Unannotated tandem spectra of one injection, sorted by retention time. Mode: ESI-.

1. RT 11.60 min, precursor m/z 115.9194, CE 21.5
[99.924,0.10] [115.919,1.00]

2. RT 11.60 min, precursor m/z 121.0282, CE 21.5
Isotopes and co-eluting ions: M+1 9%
[63.953,0.01] [81.094,0.01] [94.028,0.05] [95.900,0.02] [121.028,1.00]

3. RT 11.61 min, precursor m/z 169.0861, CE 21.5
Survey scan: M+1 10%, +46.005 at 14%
[71.049,0.07] [97.064,0.05] [116.874,0.03] [123.080,0.05] [125.060,0.06] [125.096,1.00] [126.099,0.05] [130.009,0.03]
[169.086,0.40]

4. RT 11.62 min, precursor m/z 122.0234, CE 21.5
[89.031,0.07] [94.028,0.33] [122.023,1.00]

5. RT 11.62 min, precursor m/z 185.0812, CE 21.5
[71.020,0.13] [71.024,0.35] [123.080,0.08] [125.096,0.16] [140.899,0.65] [141.091,0.86] [156.894,1.00] [185.081,0.57]

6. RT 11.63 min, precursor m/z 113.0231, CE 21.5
[68.994,1.00]

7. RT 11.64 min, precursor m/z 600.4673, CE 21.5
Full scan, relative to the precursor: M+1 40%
[53.029,0.01] [145.006,0.01] [182.126,0.01] [187.153,0.02] [231.823,0.01] [327.861,0.01] [600.467,1.00]

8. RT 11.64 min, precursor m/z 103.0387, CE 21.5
[57.033,1.00] [59.012,0.07] [59.049,0.13] [100.924,0.29] [103.039,0.36]

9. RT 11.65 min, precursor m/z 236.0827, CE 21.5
[91.930,0.29] [103.919,0.51] [135.993,0.14] [145.929,0.19] [146.958,0.14] [174.008,0.27] [176.025,0.83] [178.040,1.00]
[236.084,0.14]

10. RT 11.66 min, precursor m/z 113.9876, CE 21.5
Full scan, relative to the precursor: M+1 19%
[68.994,1.00] [69.998,0.99] [97.930,0.16] [113.988,0.22]

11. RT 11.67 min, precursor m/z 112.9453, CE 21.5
[68.994,1.00]

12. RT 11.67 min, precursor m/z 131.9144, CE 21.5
[99.924,0.10] [100.932,0.06] [115.919,1.00]

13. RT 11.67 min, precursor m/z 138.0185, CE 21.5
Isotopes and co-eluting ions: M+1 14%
[108.020,0.09] [111.007,0.06] [138.018,1.00]

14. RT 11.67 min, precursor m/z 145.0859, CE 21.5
[83.049,0.05] [99.924,0.06] [100.932,0.52] [101.059,0.06] [101.932,0.06] [115.919,1.00] [116.919,0.10] [116.927,0.04]
[145.086,0.04]

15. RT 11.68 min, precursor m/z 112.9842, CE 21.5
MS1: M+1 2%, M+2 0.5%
[68.994,1.00] [112.984,0.10]

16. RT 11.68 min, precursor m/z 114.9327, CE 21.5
[68.994,0.22] [81.080,0.02] [97.930,0.12] [99.924,0.73] [114.933,1.00]

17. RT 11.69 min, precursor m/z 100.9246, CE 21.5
[99.924,0.35] [100.903,0.01] [100.925,0.37] [100.932,1.00] [100.965,0.01]

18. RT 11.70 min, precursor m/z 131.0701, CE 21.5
[85.064,0.23] [87.025,0.09] [87.044,0.55] [99.924,0.36] [113.925,1.00] [131.070,0.42]

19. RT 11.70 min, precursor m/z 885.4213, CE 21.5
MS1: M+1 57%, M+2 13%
[70.989,0.39] [75.987,0.07] [80.951,0.07] [123.935,0.08] [196.038,0.20] [214.050,0.13] [222.142,0.07] [226.927,0.09]
[252.956,0.07] [270.966,0.27] [288.976,0.12] [292.920,0.07] [391.055,0.09] [531.180,0.08] [533.196,0.41] [535.211,0.26]
[577.187,0.86] [579.203,1.00] [793.415,0.79]

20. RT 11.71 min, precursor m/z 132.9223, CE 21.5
[100.932,0.06] [115.919,1.00] [116.919,0.04] [132.922,0.19]

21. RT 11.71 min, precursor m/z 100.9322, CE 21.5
[64.990,0.01] [100.932,1.00]

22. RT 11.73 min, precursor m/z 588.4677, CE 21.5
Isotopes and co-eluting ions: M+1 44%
[58.009,0.02] [64.988,0.02] [91.058,0.02] [365.942,0.02] [409.212,0.03] [419.164,0.02] [524.162,0.03] [588.466,1.00]

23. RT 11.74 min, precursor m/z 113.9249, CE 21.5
[59.049,0.03] [68.994,0.79] [69.998,0.67] [97.930,0.11] [113.925,1.00]

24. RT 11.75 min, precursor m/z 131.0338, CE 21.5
[59.012,0.13] [70.996,0.09] [85.064,0.20] [87.044,0.46] [99.924,0.38] [103.956,0.08] [113.925,1.00] [131.034,0.33]

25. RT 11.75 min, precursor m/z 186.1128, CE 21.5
[125.096,0.64] [141.127,0.04] [142.897,0.11] [158.892,0.23] [186.113,1.00]

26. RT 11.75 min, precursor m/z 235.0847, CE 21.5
[67.041,0.15] [78.955,0.16] [89.924,0.28] [90.932,0.75] [103.919,0.32] [106.927,0.27] [121.914,0.20] [128.984,0.33]
[145.015,1.00] [146.958,0.46] [156.918,0.17] [173.012,0.31] [178.040,0.16]

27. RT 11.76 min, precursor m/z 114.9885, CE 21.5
[68.994,0.22] [97.930,0.12] [99.924,1.00] [114.988,0.04]

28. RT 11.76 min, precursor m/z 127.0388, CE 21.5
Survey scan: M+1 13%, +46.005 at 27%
[77.112,0.36] [83.049,1.00] [92.095,0.38] [127.038,0.47]

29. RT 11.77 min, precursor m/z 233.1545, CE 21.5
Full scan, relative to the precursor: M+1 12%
[53.010,0.01] [65.070,0.01] [83.049,0.02] [106.958,0.01] [158.970,0.01] [168.913,0.01] [188.942,0.01] [226.817,0.01]
[233.154,1.00]

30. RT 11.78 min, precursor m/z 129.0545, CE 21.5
[85.028,1.00] [99.924,0.51] [101.023,0.42] [114.156,0.25] [129.054,0.48]

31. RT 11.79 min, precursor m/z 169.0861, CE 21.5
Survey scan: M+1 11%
[66.037,0.03] [71.049,0.10] [86.937,0.03] [123.080,0.04] [125.060,0.06] [125.096,1.00] [126.099,0.03] [169.086,0.35]

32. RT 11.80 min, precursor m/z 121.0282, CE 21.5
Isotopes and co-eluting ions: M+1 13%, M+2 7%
[70.401,0.05] [70.405,0.10] [85.186,0.02] [94.028,0.04] [108.202,0.02] [121.028,1.00]

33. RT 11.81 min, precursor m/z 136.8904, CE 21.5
[53.016,0.05] [78.874,0.07] [93.033,0.32] [112.889,0.06] [136.890,1.00]

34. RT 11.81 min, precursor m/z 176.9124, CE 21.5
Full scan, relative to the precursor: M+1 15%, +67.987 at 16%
[115.920,0.96] [117.928,0.44] [129.018,0.60] [133.028,0.77] [133.065,1.00] [168.186,0.53]

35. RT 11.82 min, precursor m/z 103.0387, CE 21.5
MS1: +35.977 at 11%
[57.033,1.00] [59.049,0.20] [100.924,0.16] [103.038,0.48]

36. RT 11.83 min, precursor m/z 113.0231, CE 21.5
[68.994,1.00]

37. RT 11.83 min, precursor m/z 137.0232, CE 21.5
[53.943,0.12] [93.033,1.00] [108.020,0.16] [137.023,0.84]

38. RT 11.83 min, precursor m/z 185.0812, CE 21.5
[125.096,0.30] [140.899,0.61] [141.091,1.00] [156.894,0.89] [167.070,0.09] [167.136,0.08] [185.081,0.79]

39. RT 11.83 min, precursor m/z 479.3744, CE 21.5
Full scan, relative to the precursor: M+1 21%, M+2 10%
[108.020,0.23] [165.091,1.00] [209.082,0.06] [282.946,0.08] [435.386,0.40] [479.374,0.68]

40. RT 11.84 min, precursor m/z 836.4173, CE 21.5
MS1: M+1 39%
[96.959,0.08] [141.960,0.09] [142.172,0.07] [279.234,0.14] [308.356,0.10] [343.224,0.09] [734.480,0.11] [776.372,0.35]
[818.408,0.36] [836.416,1.00]

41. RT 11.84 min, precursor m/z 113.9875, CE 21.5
[68.994,1.00] [69.998,0.85] [97.930,0.22] [113.987,0.15]

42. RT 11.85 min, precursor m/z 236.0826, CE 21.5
[80.904,0.09] [91.930,0.28] [103.919,0.34] [135.992,0.10] [169.088,0.10] [174.008,0.25] [176.024,0.64] [178.040,1.00]
[236.084,0.21]

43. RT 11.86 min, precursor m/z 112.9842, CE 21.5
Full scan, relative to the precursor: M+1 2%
[68.994,1.00] [112.984,0.09]

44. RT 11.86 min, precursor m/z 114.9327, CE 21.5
[68.994,0.25] [97.930,0.10] [99.924,0.75] [114.933,1.00]

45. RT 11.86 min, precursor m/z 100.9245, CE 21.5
[99.924,0.40] [100.925,0.42] [100.932,1.00] [101.023,0.01]

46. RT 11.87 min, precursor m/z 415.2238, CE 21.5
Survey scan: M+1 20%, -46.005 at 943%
[51.139,0.21] [56.967,0.23] [62.562,0.19] [63.699,0.18] [70.614,1.00] [70.618,0.50] [163.547,0.21] [188.705,0.19]
[197.270,0.26] [358.800,0.23] [371.259,0.25]

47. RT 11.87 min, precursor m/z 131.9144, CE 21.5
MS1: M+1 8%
[99.924,0.09] [100.932,0.05] [115.919,1.00]

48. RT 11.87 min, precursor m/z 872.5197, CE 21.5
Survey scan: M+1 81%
[100.932,0.15] [115.919,0.42] [158.974,1.00]

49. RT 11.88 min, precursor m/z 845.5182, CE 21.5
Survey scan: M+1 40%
[70.933,0.03] [70.937,0.02] [93.950,0.06] [144.816,0.01] [151.943,0.01] [203.091,0.01] [226.274,0.01] [241.012,0.05]
[269.251,0.02] [277.217,0.02] [405.243,0.04] [413.214,0.01] [567.294,0.04] [647.453,0.01] [727.682,0.01] [845.519,1.00]

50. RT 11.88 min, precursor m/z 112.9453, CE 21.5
[68.994,1.00]

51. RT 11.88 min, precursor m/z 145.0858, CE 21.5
[83.049,0.06] [99.925,0.06] [100.932,0.37] [101.059,0.05] [101.932,0.05] [115.919,1.00] [116.920,0.12] [116.927,0.03]
[145.086,0.04]

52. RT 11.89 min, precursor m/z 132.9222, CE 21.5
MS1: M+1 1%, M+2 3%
[100.932,0.06] [115.919,1.00] [116.920,0.04] [132.922,0.19]

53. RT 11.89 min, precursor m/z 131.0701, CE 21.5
[59.012,0.07] [85.064,0.23] [85.069,0.07] [87.044,0.37] [99.924,0.48] [113.925,1.00] [122.014,0.06] [131.070,0.41]

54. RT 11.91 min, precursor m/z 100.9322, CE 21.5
[99.924,0.33] [100.903,0.01] [100.925,0.38] [100.932,1.00] [100.965,0.01] [101.023,0.01]

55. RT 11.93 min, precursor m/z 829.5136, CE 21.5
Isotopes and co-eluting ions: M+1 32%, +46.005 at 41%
[59.086,0.02] [68.994,0.02] [110.888,0.02] [112.984,0.16] [290.758,0.02] [357.192,0.02] [557.958,0.02] [829.515,1.00]

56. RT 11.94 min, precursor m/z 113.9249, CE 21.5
[59.048,0.01] [68.994,0.44] [69.998,0.36] [88.044,0.01] [97.930,0.09] [113.925,1.00]

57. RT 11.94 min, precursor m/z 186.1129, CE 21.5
[61.911,0.03] [125.096,0.61] [127.888,0.03] [142.095,0.05] [142.897,0.13] [148.985,0.03] [158.892,0.15] [169.085,0.03]
[186.113,1.00]

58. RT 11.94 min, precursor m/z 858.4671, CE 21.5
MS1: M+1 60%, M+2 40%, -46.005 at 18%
[100.932,0.30] [112.985,0.04] [115.919,0.72] [144.922,1.00] [144.959,0.08] [840.424,0.03]

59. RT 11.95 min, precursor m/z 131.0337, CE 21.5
[85.065,0.18] [87.044,0.54] [99.924,0.42] [113.925,1.00] [131.034,0.24]

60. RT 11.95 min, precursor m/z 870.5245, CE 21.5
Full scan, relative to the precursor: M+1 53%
[98.938,0.17] [113.925,0.42] [156.980,1.00]

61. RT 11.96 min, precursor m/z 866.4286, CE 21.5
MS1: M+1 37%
[68.999,0.31] [69.003,1.00] [126.052,0.05] [147.143,0.05] [283.741,0.05] [300.238,0.05] [604.386,0.05] [848.421,0.23]
[866.428,0.82]

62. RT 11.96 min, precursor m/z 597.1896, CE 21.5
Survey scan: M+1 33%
[57.076,0.07] [100.932,0.23] [112.985,0.16] [115.919,0.50] [158.975,1.00] [285.212,0.08] [462.422,0.09]

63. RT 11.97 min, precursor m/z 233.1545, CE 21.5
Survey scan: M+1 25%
[66.903,0.01] [74.944,0.01] [83.049,0.02] [145.965,0.01] [188.943,0.02] [200.939,0.01] [233.154,1.00]

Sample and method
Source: Solanum lycopersicum
Acquired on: Thermo Q Exactive Plus Orbitrap
Treatment: hypoxia (48 h waterlogging)
Material: roots
Strain: Moneymaker
Extract: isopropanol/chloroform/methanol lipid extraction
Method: C30 reversed phase, negative mode
Sample: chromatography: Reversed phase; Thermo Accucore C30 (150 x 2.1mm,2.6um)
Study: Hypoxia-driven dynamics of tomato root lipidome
